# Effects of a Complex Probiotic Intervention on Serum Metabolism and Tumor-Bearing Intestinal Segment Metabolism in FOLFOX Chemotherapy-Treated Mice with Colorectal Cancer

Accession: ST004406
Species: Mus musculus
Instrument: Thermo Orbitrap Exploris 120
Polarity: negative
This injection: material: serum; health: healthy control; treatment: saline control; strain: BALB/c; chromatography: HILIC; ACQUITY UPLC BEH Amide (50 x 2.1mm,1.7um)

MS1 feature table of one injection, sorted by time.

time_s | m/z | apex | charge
225 | 295.227 | 7.1e4 | -
225 | 400.097 | 6.7e4 | -
225 | 236.104 | 6.7e4 | -
225 | 162.048 | 6.2e4 | -
225 | 562.123 | 6.1e4 | -
225 | 125.899 | 6.1e4 | -
225 | 586.085 | 6.1e4 | -
225 | 356.993 | 6.0e4 | -
225 | 375.152 | 5.9e4 | -
225 | 87.008 | 5.9e4 | -
225 | 504.082 | 5.9e4 | -
225 | 165.040 | 5.9e4 | -
225 | 119.034 | 5.8e4 | -
225 | 279.023 | 5.7e4 | -
225 | 221.154 | 5.5e4 | -
225 | 234.998 | 5.5e4 | -
225 | 90.009 | 5.4e4 | -
225 | 506.148 | 5.3e4 | -
225 | 253.055 | 5.3e4 | -
225 | 200.032 | 5.3e4 | -
225 | 332.088 | 5.0e4 | -
225 | 285.269 | 4.9e4 | -
225 | 163.024 | 4.7e4 | -
225 | 203.103 | 4.4e4 | -
225 | 109.040 | 4.0e4 | -
225 | 202.071 | 3.9e4 | -
225 | 115.039 | 3.9e4 | -
225 | 338.982 | 3.8e4 | -
225 | 648.172 | 3.7e4 | -
225 | 102.056 | 3.6e4 | -
225 | 164.071 | 3.5e4 | -
225 | 105.019 | 3.2e4 | -
225 | 75.008 | 3.1e4 | -
225 | 257.938 | 2.7e4 | -
225 | 271.227 | 2.5e4 | -
225 | 329.247 | 2.5e4 | -
225 | 202.026 | 2.5e4 | -
225 | 160.061 | 2.3e4 | -
225 | 159.029 | 2.3e4 | -
225 | 191.055 | 2.3e4 | -
